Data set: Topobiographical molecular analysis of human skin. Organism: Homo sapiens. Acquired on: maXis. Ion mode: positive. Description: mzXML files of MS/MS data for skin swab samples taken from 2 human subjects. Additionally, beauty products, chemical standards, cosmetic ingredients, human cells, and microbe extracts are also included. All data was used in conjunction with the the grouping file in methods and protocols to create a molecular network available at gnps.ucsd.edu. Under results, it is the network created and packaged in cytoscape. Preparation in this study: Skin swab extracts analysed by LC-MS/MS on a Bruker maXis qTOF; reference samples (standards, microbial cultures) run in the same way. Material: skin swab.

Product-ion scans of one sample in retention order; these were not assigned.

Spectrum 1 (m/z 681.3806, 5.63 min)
365.136 = 36; 341.176 = 29; 338.105 = 33;
337.104 = 42; 323.164 = 29; 247.134 = 27;
191.106 = 100; 173.096 = 87; 135.080 = 81;
133.065 = 39

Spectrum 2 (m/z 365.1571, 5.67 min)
363.155 = 100; 332.225 = 20; 323.131 = 22;
319.198 = 20; 306.932 = 20; 300.071 = 22;
270.025 = 21; 179.090 = 19; 130.131 = 21;
111.043 = 22

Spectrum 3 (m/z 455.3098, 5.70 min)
453.281 = 30; 329.185 = 17; 304.235 = 14;
299.264 = 22; 268.115 = 23; 267.119 = 18;
266.111 = 100; 252.136 = 20; 213.101 = 14;
163.144 = 14

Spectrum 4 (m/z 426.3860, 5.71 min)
411.291 = 12; 372.435 = 12; 329.878 = 12;
308.269 = 16; 307.264 = 100; 202.826 = 13;
176.106 = 11; 175.155 = 12; 119.093 = 11;
96.091 = 12

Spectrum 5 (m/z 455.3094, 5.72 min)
416.046 = 17; 317.169 = 19; 299.256 = 21;
278.218 = 16; 266.111 = 100; 193.084 = 17;
189.092 = 17; 156.096 = 20; 148.135 = 16;
135.081 = 16

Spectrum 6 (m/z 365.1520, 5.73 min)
363.256 = 65; 363.155 = 100; 324.104 = 43;
262.090 = 50; 232.075 = 48; 196.021 = 43;
183.132 = 43; 152.098 = 48; 109.112 = 43

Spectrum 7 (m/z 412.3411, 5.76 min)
397.297 = 21; 396.295 = 63; 395.289 = 100;
351.297 = 16; 237.220 = 26; 159.076 = 80;
152.142 = 10; 135.116 = 15; 113.072 = 25;
109.099 = 10

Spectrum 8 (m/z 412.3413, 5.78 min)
397.292 = 9; 396.294 = 19; 395.292 = 100;
351.301 = 9; 273.085 = 9; 254.245 = 13;
219.211 = 14; 201.100 = 10; 159.075 = 36;
107.086 = 21

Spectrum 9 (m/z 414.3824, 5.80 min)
396.294 = 34; 395.292 = 100; 295.264 = 33;
237.225 = 17; 195.078 = 9; 183.103 = 10;
160.077 = 15; 159.075 = 53; 115.083 = 10;
95.086 = 10

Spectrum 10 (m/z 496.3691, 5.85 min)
494.354 = 16; 478.330 = 44; 249.142 = 15;
211.130 = 16; 205.158 = 19; 184.072 = 100;
125.001 = 24; 105.108 = 15; 104.105 = 21;
100.995 = 16

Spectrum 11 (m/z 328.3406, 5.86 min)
312.309 = 11; 311.317 = 9; 310.311 = 100;
285.278 = 14; 280.300 = 9; 267.267 = 7;
255.919 = 7; 209.144 = 7; 124.120 = 7;
95.086 = 7

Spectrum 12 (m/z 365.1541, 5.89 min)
363.195 = 35; 346.193 = 40; 325.272 = 32;
255.168 = 35; 149.136 = 32; 116.107 = 32;
105.069 = 37; 99.056 = 100

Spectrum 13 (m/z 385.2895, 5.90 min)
372.699 = 41; 227.182 = 38; 203.056 = 41;
183.116 = 46; 182.115 = 100; 147.080 = 43;
144.078 = 48; 133.089 = 36; 130.047 = 62;
101.071 = 38

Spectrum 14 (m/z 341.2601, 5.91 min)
304.238 = 5; 284.917 = 5; 200.120 = 5;
183.135 = 5; 164.082 = 5; 163.075 = 100;
152.066 = 5; 138.088 = 8; 111.116 = 4;
105.033 = 42

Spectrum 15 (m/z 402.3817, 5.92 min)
285.268 = 3; 284.266 = 20; 283.264 = 100

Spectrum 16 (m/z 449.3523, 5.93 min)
447.321 = 20; 446.318 = 29; 443.791 = 17;
443.291 = 60; 442.319 = 22; 441.820 = 19;
441.313 = 67; 440.814 = 100; 362.229 = 15;
232.131 = 17

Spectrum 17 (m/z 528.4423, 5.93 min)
512.386 = 37; 511.383 = 100; 372.228 = 7;
371.228 = 22; 273.245 = 16; 265.162 = 14;
229.216 = 11; 177.113 = 14; 161.113 = 5;
133.085 = 22

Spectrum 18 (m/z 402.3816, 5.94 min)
400.346 = 2; 397.260 = 2; 396.179 = 3;
285.266 = 4; 284.267 = 30; 283.322 = 2;
283.263 = 100; 243.147 = 2; 177.116 = 2;
123.114 = 2

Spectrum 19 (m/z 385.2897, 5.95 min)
365.283 = 7; 296.191 = 6; 296.133 = 6;
276.149 = 6; 214.112 = 6; 207.050 = 6;
197.094 = 13; 196.095 = 100; 138.087 = 22;
134.091 = 6

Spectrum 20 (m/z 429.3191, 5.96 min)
427.107 = 43; 329.149 = 37; 302.210 = 31;
243.159 = 31; 210.117 = 33; 196.095 = 75;
182.114 = 100; 161.096 = 31; 141.091 = 32;
113.976 = 33

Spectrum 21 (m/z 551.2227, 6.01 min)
341.104 = 16; 262.132 = 9; 193.086 = 30;
163.073 = 8; 157.086 = 9; 155.101 = 9;
150.062 = 25; 149.060 = 100; 106.036 = 14;
105.033 = 24

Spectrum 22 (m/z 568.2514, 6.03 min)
566.296 = 6; 553.985 = 7; 399.235 = 10;
341.145 = 7; 341.103 = 63; 340.004 = 7;
193.087 = 39; 150.063 = 11; 149.059 = 100;
105.034 = 19

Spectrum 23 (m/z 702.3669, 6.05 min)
365.136 = 100; 361.234 = 2; 360.180 = 3;
344.157 = 6; 343.155 = 15; 164.078 = 8;
163.075 = 38; 105.033 = 15

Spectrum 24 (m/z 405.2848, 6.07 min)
403.123 = 21; 366.138 = 48; 365.135 = 100;
284.272 = 39; 242.131 = 22; 164.083 = 31;
163.075 = 38; 157.104 = 21; 106.034 = 25;
105.035 = 23

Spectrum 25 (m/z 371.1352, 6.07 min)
329.145 = 9; 310.093 = 9; 259.246 = 9;
239.009 = 9; 219.031 = 9; 164.988 = 9;
164.075 = 24; 163.076 = 100; 150.987 = 9;
105.033 = 54

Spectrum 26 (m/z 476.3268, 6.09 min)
459.271 = 9; 323.164 = 17; 309.206 = 21;
235.135 = 6; 192.111 = 11; 191.106 = 100;
161.093 = 5; 135.080 = 14; 107.048 = 13;
105.034 = 11

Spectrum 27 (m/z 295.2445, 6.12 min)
278.218 = 50; 277.215 = 100; 259.206 = 15;
257.247 = 27; 197.012 = 18; 161.131 = 22;
151.112 = 49; 147.115 = 20; 135.116 = 20;
109.101 = 21

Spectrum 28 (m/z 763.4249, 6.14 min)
435.081 = 12; 422.236 = 34; 421.233 = 100;
419.186 = 10; 419.080 = 10; 417.081 = 13;
366.138 = 12; 365.131 = 34; 203.045 = 12;
163.078 = 10

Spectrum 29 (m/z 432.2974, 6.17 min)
429.377 = 11; 365.137 = 11; 266.187 = 19;
265.179 = 51; 192.108 = 14; 191.107 = 100;
181.053 = 8; 163.075 = 13; 146.063 = 9;
135.079 = 40

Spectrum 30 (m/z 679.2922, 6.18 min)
676.963 = 11; 603.335 = 7; 409.266 = 6;
367.139 = 14; 366.140 = 19; 365.137 = 100;
337.104 = 42; 152.108 = 8; 146.090 = 7;
102.066 = 8

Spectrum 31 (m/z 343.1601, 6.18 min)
324.318 = 3; 305.249 = 4; 283.175 = 3;
265.031 = 4; 241.933 = 4; 181.048 = 4;
164.078 = 11; 163.075 = 100; 139.080 = 3;
105.033 = 29

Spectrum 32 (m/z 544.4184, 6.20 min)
542.420 = 51; 542.318 = 27; 537.387 = 25;
536.875 = 29; 536.374 = 39; 535.871 = 100;
177.109 = 32; 171.103 = 27; 133.083 = 36;
102.066 = 24

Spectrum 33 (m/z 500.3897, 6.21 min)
498.404 = 12; 494.830 = 21; 494.330 = 21;
492.853 = 21; 492.352 = 47; 491.849 = 100;
484.324 = 12; 415.257 = 12; 287.200 = 13;
145.094 = 9

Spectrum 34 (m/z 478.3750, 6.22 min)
472.815 = 20; 472.312 = 42; 470.836 = 54;
470.338 = 61; 469.835 = 100; 392.742 = 20;
384.234 = 17; 306.733 = 12; 243.235 = 13;
133.086 = 25

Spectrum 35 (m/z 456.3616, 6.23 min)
454.392 = 9; 450.802 = 17; 450.298 = 30;
448.826 = 11; 448.323 = 55; 447.823 = 100;
373.212 = 11; 371.236 = 10; 370.738 = 20;
362.223 = 9

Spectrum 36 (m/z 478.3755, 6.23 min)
472.815 = 9; 472.315 = 29; 470.836 = 14;
470.335 = 35; 469.836 = 100; 395.222 = 11;
392.753 = 12; 279.138 = 9; 221.138 = 17;
177.112 = 10

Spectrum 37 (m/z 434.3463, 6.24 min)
429.286 = 19; 428.789 = 35; 428.287 = 100;
426.808 = 28; 426.309 = 53; 425.808 = 84;
417.297 = 15; 348.727 = 15; 243.153 = 14;
133.086 = 23

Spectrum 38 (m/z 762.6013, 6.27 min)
747.048 = 30; 746.537 = 52; 745.526 = 100;
393.225 = 31; 353.219 = 42; 331.287 = 51;
287.258 = 65; 243.233 = 36; 171.103 = 28;
133.087 = 34

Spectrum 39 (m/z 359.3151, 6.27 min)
341.286 = 6; 301.141 = 6; 216.198 = 7;
168.025 = 6; 164.076 = 12; 163.075 = 100;
152.149 = 5; 151.115 = 5; 105.034 = 21;
91.052 = 5

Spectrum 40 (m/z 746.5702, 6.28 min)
730.506 = 6; 729.505 = 14; 721.464 = 4;
287.257 = 4; 265.170 = 6; 228.207 = 15;
227.200 = 100; 177.107 = 9; 133.084 = 6;
95.084 = 5

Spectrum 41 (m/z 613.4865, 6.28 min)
597.419 = 33; 467.232 = 10; 382.203 = 18;
338.109 = 15; 337.104 = 36; 228.204 = 17;
227.199 = 100; 177.113 = 13; 134.092 = 11;
133.086 = 20

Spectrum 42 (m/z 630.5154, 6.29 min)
614.454 = 43; 613.447 = 100; 331.284 = 9;
287.257 = 19; 265.165 = 9; 243.234 = 15;
221.139 = 17; 177.110 = 25; 133.085 = 16;
117.089 = 11

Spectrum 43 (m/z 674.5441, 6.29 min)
657.480 = 100; 437.700 = 31; 365.139 = 38;
337.203 = 38; 327.999 = 34; 251.148 = 31;
216.046 = 31; 169.112 = 38; 149.058 = 31;
117.094 = 30

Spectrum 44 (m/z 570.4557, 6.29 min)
555.396 = 4; 554.400 = 8; 553.395 = 33;
359.275 = 3; 279.160 = 5; 228.204 = 13;
227.200 = 100; 177.111 = 3; 149.024 = 5;
133.085 = 4

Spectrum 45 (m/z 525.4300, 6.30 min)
511.377 = 6; 510.373 = 10; 509.368 = 28;
371.227 = 4; 327.198 = 4; 243.232 = 5;
228.203 = 17; 227.200 = 100; 177.115 = 4;
133.083 = 9

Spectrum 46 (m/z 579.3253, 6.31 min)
577.382 = 47; 576.381 = 100; 575.376 = 8;
541.329 = 3; 377.196 = 3; 372.235 = 3;
302.145 = 12; 301.140 = 92; 227.158 = 4;
205.112 = 3

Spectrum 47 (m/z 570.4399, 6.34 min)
555.399 = 3; 554.405 = 6; 553.393 = 30;
283.261 = 4; 271.223 = 4; 228.203 = 16;
227.200 = 100; 221.136 = 5; 177.108 = 5;
133.088 = 7

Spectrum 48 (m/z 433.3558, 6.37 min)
415.320 = 95; 397.311 = 24; 358.282 = 33;
357.268 = 29; 273.223 = 100; 255.209 = 57;
173.136 = 22; 161.134 = 37; 147.118 = 30;
130.075 = 22

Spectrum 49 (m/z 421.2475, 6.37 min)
419.277 = 23; 419.185 = 14; 348.265 = 9;
342.272 = 27; 341.266 = 100; 340.396 = 9;
243.181 = 8; 229.158 = 8; 227.199 = 23;
125.060 = 9

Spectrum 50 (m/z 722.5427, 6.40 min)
621.361 = 44; 620.019 = 42; 435.229 = 47;
380.159 = 48; 379.152 = 100; 365.138 = 86;
360.251 = 42; 266.886 = 39; 185.013 = 36;
114.102 = 34

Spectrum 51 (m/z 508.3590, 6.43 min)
449.791 = 23; 428.373 = 29; 420.177 = 25;
310.285 = 30; 309.282 = 100; 275.176 = 23;
244.088 = 29; 227.206 = 25; 164.128 = 29;
121.102 = 43

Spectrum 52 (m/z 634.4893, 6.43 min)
618.429 = 100; 617.424 = 88; 369.187 = 29;
339.158 = 62; 337.100 = 58; 299.149 = 26;
291.234 = 25; 221.137 = 25; 177.112 = 31;
133.088 = 45

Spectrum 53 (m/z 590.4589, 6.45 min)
574.405 = 44; 573.399 = 100; 551.410 = 16;
447.260 = 18; 337.097 = 19; 291.229 = 17;
222.139 = 15; 177.110 = 32; 147.091 = 16;
133.088 = 17

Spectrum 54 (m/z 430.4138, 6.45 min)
428.396 = 13; 428.366 = 10; 414.312 = 14;
312.293 = 26; 311.295 = 100; 310.271 = 8;
236.946 = 8; 158.069 = 8; 122.106 = 8;
109.098 = 8

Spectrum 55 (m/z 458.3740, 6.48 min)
442.326 = 10; 441.320 = 76; 363.305 = 10;
357.232 = 10; 316.182 = 26; 315.181 = 100;
291.231 = 13; 209.121 = 13; 177.111 = 18;
165.093 = 12

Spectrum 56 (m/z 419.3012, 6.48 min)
357.236 = 33; 317.168 = 27; 263.160 = 29;
219.207 = 32; 184.083 = 34; 182.080 = 47;
164.079 = 36; 163.075 = 100; 136.074 = 26;
105.033 = 60

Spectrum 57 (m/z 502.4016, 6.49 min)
486.352 = 25; 485.819 = 11; 485.346 = 100;
424.366 = 10; 407.336 = 10; 359.208 = 44;
335.261 = 11; 291.232 = 15; 209.118 = 13;
165.092 = 14

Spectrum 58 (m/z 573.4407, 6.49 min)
569.734 = 81; 567.859 = 74; 567.366 = 74;
333.241 = 74; 319.231 = 74; 307.263 = 71;
266.165 = 77; 135.095 = 100; 133.090 = 74;
102.066 = 77

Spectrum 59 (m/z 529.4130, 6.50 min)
527.427 = 27; 524.354 = 16; 523.850 = 35;
523.346 = 56; 521.874 = 25; 521.369 = 100;
520.866 = 95; 436.776 = 20; 301.273 = 18;
177.112 = 18

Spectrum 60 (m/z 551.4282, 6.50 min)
549.883 = 47; 543.877 = 27; 543.384 = 59;
542.882 = 100; 539.509 = 28; 469.392 = 29;
458.451 = 33; 429.322 = 29; 333.189 = 31;
276.159 = 44

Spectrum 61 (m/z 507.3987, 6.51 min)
505.860 = 24; 501.333 = 39; 499.859 = 22;
499.356 = 77; 498.855 = 100; 429.318 = 67;
425.365 = 21; 424.360 = 23; 407.338 = 21;
133.085 = 17

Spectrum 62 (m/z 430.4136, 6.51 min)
428.373 = 25; 417.300 = 12; 402.213 = 12;
392.177 = 12; 355.271 = 12; 312.297 = 37;
311.296 = 100; 253.260 = 12; 166.090 = 13;
155.096 = 14

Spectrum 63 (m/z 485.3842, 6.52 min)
482.402 = 14; 479.826 = 25; 479.319 = 53;
477.848 = 17; 477.345 = 48; 476.844 = 100;
407.334 = 32; 393.248 = 14; 392.750 = 21;
133.087 = 20

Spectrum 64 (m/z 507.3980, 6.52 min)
501.335 = 34; 500.360 = 28; 499.855 = 25;
499.355 = 22; 498.858 = 85; 430.319 = 22;
429.318 = 100; 424.360 = 18; 414.760 = 29;
133.085 = 26

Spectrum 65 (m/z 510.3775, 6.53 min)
508.327 = 29; 507.865 = 41; 507.369 = 33;
501.837 = 29; 499.857 = 27; 499.357 = 29;
498.861 = 54; 429.318 = 100; 339.294 = 27;
133.085 = 31

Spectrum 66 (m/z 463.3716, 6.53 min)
457.806 = 22; 457.306 = 31; 455.829 = 16;
455.329 = 31; 454.829 = 100; 373.212 = 12;
370.736 = 12; 199.123 = 15; 177.111 = 12;
133.086 = 11

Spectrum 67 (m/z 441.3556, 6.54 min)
435.797 = 23; 435.298 = 28; 433.819 = 16;
433.318 = 55; 432.816 = 100; 351.204 = 12;
348.723 = 16; 340.210 = 12; 316.218 = 11;
133.085 = 11

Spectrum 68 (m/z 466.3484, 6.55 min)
463.842 = 51; 463.345 = 33; 458.312 = 37;
457.809 = 36; 457.307 = 100; 455.828 = 28;
455.331 = 44; 454.830 = 80; 362.221 = 26;
257.246 = 21

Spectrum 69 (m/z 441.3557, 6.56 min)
435.795 = 43; 435.295 = 72; 434.320 = 10;
433.817 = 21; 433.318 = 46; 432.817 = 100;
351.199 = 28; 340.209 = 14; 133.085 = 17;
102.066 = 9

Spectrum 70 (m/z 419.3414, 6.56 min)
413.785 = 26; 413.282 = 100; 411.802 = 24;
411.304 = 76; 410.804 = 84; 402.291 = 32;
329.187 = 27; 318.195 = 36; 301.274 = 28;
102.068 = 24

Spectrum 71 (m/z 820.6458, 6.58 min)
805.598 = 21; 804.567 = 62; 803.572 = 100;
736.435 = 19; 686.248 = 19; 301.270 = 30;
224.157 = 18; 211.112 = 18; 161.126 = 21;
133.085 = 29

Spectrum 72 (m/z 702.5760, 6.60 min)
687.508 = 36; 686.510 = 53; 685.510 = 100;
503.302 = 56; 441.272 = 39; 365.136 = 71;
215.065 = 33; 210.033 = 33; 177.110 = 83;
133.083 = 34

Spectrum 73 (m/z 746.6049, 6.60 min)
731.548 = 46; 730.537 = 66; 729.542 = 100;
510.355 = 41; 398.248 = 42; 354.268 = 42;
309.704 = 44; 281.194 = 44; 223.152 = 42;
133.090 = 85

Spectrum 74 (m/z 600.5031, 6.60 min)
584.443 = 38; 583.442 = 100; 518.374 = 22;
517.367 = 37; 261.113 = 25; 227.203 = 23;
222.140 = 29; 177.111 = 22; 161.118 = 23;
133.083 = 25

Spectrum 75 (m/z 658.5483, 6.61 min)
643.495 = 35; 642.486 = 61; 641.484 = 100;
561.392 = 41; 459.280 = 20; 315.289 = 45;
309.181 = 18; 307.260 = 29; 221.139 = 25;
133.086 = 25

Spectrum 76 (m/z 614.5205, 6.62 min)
597.459 = 100; 450.762 = 16; 415.252 = 21;
353.221 = 27; 351.926 = 14; 337.102 = 28;
316.292 = 14; 271.261 = 21; 133.086 = 30;
97.101 = 15

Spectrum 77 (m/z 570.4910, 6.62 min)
554.431 = 42; 553.429 = 100; 481.299 = 27;
371.227 = 97; 327.203 = 28; 265.163 = 39;
259.906 = 27; 221.143 = 42; 177.112 = 25;
133.086 = 31

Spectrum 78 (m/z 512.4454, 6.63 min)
497.394 = 9; 496.389 = 24; 495.390 = 100;
327.200 = 27; 301.271 = 12; 257.248 = 14;
221.138 = 12; 199.127 = 9; 177.112 = 24;
133.085 = 21

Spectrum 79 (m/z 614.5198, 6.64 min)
599.449 = 15; 598.452 = 19; 597.458 = 100;
525.289 = 15; 415.253 = 23; 337.101 = 17;
221.139 = 29; 161.063 = 15; 141.111 = 21;
133.084 = 22

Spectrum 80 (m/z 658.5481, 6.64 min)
642.481 = 57; 641.483 = 100; 562.393 = 37;
561.393 = 72; 459.277 = 31; 417.886 = 27;
310.888 = 22; 272.265 = 23; 271.263 = 26;
133.086 = 38

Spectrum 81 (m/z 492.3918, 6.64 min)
486.327 = 29; 484.854 = 49; 484.350 = 61;
483.851 = 100; 392.747 = 27; 327.202 = 30;
301.272 = 22; 257.249 = 23; 221.141 = 25;
133.086 = 51

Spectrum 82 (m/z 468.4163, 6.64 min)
452.365 = 37; 451.362 = 100; 407.337 = 16;
283.175 = 30; 265.168 = 13; 221.139 = 17;
199.126 = 15; 177.112 = 31; 155.101 = 13;
133.085 = 15

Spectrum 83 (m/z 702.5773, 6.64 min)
695.960 = 34; 686.512 = 42; 685.505 = 90;
651.889 = 34; 605.420 = 100; 553.439 = 32;
503.309 = 60; 177.111 = 36; 133.089 = 49;
123.079 = 32

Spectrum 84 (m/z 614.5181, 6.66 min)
612.433 = 14; 598.461 = 44; 597.456 = 100;
415.248 = 20; 395.230 = 14; 315.290 = 15;
221.139 = 18; 183.213 = 13; 133.086 = 27;
113.025 = 15

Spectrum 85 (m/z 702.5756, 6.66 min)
686.511 = 45; 685.506 = 88; 641.480 = 59;
627.471 = 39; 606.415 = 49; 605.426 = 100;
365.134 = 48; 227.203 = 58; 177.093 = 36;
133.084 = 54

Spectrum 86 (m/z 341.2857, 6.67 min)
306.246 = 17; 299.289 = 15; 291.044 = 18;
288.276 = 15; 175.047 = 17; 163.075 = 100;
161.134 = 15; 121.098 = 16; 109.099 = 14;
106.037 = 15

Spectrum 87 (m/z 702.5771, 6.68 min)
686.517 = 75; 685.510 = 100; 614.338 = 27;
605.431 = 27; 446.113 = 27; 420.776 = 27;
365.132 = 56; 309.284 = 36; 189.105 = 32;
183.213 = 31

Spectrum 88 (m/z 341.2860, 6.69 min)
301.146 = 32; 191.194 = 20; 182.157 = 21;
175.150 = 35; 167.145 = 20; 163.076 = 100;
161.130 = 24; 123.116 = 36; 109.102 = 37;
105.033 = 80

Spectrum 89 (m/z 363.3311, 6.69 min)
326.715 = 34; 303.057 = 33; 284.126 = 40;
243.096 = 52; 195.120 = 100; 177.112 = 27;
165.077 = 33; 164.074 = 30; 105.036 = 39

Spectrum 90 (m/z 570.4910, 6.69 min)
554.433 = 39; 553.430 = 100; 371.225 = 39;
283.180 = 11; 265.165 = 14; 261.119 = 12;
222.146 = 17; 221.142 = 18; 183.206 = 12;
177.113 = 26

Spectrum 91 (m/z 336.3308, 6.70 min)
321.204 = 27; 319.287 = 77; 260.214 = 36;
186.126 = 29; 169.194 = 31; 151.096 = 100;
133.087 = 30; 105.042 = 34; 97.105 = 29

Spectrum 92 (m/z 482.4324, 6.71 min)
466.382 = 37; 465.379 = 100; 315.281 = 15;
284.179 = 11; 283.177 = 74; 239.148 = 14;
184.216 = 13; 178.118 = 12; 177.113 = 11;
133.087 = 27

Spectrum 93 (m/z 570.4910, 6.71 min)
554.428 = 50; 553.429 = 100; 403.359 = 20;
372.228 = 43; 371.227 = 75; 307.277 = 20;
233.194 = 20; 227.237 = 27; 177.116 = 26;
133.084 = 34

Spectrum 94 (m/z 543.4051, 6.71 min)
540.420 = 64; 478.133 = 51; 354.202 = 100;
341.182 = 51; 325.799 = 53; 267.168 = 60;
241.216 = 55; 199.126 = 51; 138.087 = 81;
133.088 = 60

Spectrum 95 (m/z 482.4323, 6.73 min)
467.384 = 10; 466.381 = 34; 465.378 = 100;
284.179 = 17; 283.176 = 58; 265.162 = 11;
221.142 = 20; 177.114 = 17; 134.093 = 10;
133.086 = 39

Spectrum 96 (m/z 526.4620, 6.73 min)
511.407 = 13; 510.414 = 33; 509.406 = 100;
327.201 = 58; 271.264 = 12; 239.150 = 23;
221.136 = 22; 177.109 = 17; 134.089 = 14;
133.086 = 25

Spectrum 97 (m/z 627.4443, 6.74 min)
625.443 = 10; 624.944 = 7; 624.439 = 10;
618.404 = 7; 326.202 = 19; 325.196 = 100;
309.277 = 13; 283.259 = 8; 177.111 = 9;
133.086 = 13

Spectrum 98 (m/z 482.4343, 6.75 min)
467.391 = 14; 466.382 = 29; 465.377 = 100;
421.360 = 12; 284.180 = 17; 283.175 = 77;
221.138 = 12; 177.111 = 36; 155.102 = 10;
133.086 = 28

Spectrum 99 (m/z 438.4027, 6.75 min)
422.352 = 27; 421.353 = 88; 315.288 = 7;
240.152 = 8; 239.149 = 100; 222.134 = 10;
184.218 = 8; 177.114 = 13; 167.109 = 8;
133.087 = 17

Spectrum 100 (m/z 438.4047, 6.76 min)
423.359 = 9; 422.357 = 23; 421.353 = 75;
315.287 = 6; 240.156 = 13; 239.148 = 100;
221.135 = 7; 177.113 = 18; 134.086 = 8;
133.086 = 28

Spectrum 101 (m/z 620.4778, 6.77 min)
611.852 = 56; 441.832 = 51; 428.202 = 59;
411.319 = 51; 371.241 = 61; 322.261 = 59;
309.274 = 49; 245.147 = 49; 177.110 = 100;
133.086 = 59

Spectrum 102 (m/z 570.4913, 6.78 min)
555.435 = 11; 554.431 = 43; 553.430 = 100;
372.227 = 11; 371.227 = 35; 353.217 = 8;
316.302 = 9; 221.139 = 15; 177.113 = 16;
133.085 = 29

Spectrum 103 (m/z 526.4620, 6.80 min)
511.411 = 9; 510.408 = 41; 509.405 = 100;
328.201 = 8; 327.200 = 54; 315.288 = 8;
265.161 = 8; 221.139 = 12; 177.112 = 25;
133.084 = 31

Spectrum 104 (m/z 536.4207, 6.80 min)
530.858 = 23; 530.361 = 11; 528.883 = 10;
528.380 = 44; 527.878 = 100; 480.249 = 8;
437.275 = 14; 254.150 = 9; 166.093 = 8;
133.084 = 10

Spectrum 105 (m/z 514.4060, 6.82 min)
509.346 = 9; 508.837 = 16; 508.343 = 29;
506.868 = 39; 506.366 = 60; 505.865 = 100;
415.272 = 8; 414.755 = 10; 177.088 = 12;
133.087 = 10

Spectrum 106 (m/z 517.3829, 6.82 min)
515.377 = 39; 514.878 = 74; 514.375 = 100;
508.845 = 30; 508.341 = 35; 506.868 = 46;
506.367 = 67; 505.865 = 66; 177.109 = 15;
133.084 = 21

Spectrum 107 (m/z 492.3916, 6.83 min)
486.831 = 34; 486.329 = 39; 484.852 = 23;
484.354 = 99; 483.850 = 100; 475.339 = 12;
395.224 = 20; 392.748 = 12; 316.293 = 13;
102.066 = 11

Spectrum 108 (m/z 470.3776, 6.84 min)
465.316 = 7; 464.816 = 22; 464.313 = 40;
463.337 = 10; 462.843 = 12; 462.339 = 64;
461.837 = 100; 371.237 = 8; 362.222 = 14;
133.086 = 10

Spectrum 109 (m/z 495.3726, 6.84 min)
493.366 = 78; 492.863 = 64; 492.357 = 100;
486.836 = 63; 486.329 = 69; 484.850 = 36;
484.349 = 82; 483.849 = 89; 243.156 = 23;
133.085 = 24

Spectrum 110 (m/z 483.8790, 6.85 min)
482.281 = 16; 476.344 = 15; 475.836 = 17;
466.385 = 31; 465.379 = 100; 450.284 = 19;
384.234 = 20; 283.171 = 20; 265.165 = 14;
177.110 = 20

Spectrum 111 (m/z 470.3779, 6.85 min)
465.324 = 7; 464.819 = 15; 464.315 = 57;
462.842 = 17; 462.340 = 49; 461.840 = 100;
373.215 = 8; 370.735 = 11; 362.220 = 20;
133.086 = 14

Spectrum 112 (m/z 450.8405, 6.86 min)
448.843 = 45; 448.342 = 28; 442.804 = 70;
442.303 = 100; 440.829 = 26; 440.328 = 71;
439.829 = 58; 351.200 = 47; 348.723 = 37;
133.085 = 31

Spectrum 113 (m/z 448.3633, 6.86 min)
443.306 = 12; 442.802 = 33; 442.301 = 46;
440.827 = 35; 440.326 = 42; 439.826 = 100;
431.306 = 18; 351.200 = 27; 348.722 = 11;
177.112 = 12

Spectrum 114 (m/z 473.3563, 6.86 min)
470.854 = 26; 470.354 = 32; 464.815 = 57;
464.315 = 100; 462.338 = 64; 461.841 = 28;
371.239 = 17; 276.154 = 19; 254.136 = 18;
243.147 = 24

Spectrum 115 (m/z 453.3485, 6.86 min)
451.822 = 27; 451.315 = 58; 450.814 = 85;
443.306 = 18; 442.804 = 60; 442.302 = 100;
351.199 = 42; 345.250 = 17; 265.166 = 25;
177.115 = 25

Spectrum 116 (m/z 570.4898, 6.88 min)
555.434 = 9; 554.432 = 47; 553.430 = 100;
403.346 = 6; 371.227 = 31; 359.310 = 7;
316.289 = 6; 309.195 = 8; 177.113 = 16;
133.086 = 12

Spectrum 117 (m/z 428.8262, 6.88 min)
421.297 = 17; 420.792 = 48; 420.288 = 100;
418.315 = 55; 417.809 = 55; 409.285 = 18;
329.183 = 43; 318.192 = 24; 199.124 = 23;
133.086 = 15

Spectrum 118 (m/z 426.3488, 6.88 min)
420.792 = 54; 420.291 = 100; 418.312 = 56;
417.810 = 97; 409.798 = 21; 409.306 = 24;
318.191 = 40; 309.281 = 17; 289.159 = 25;
271.282 = 12
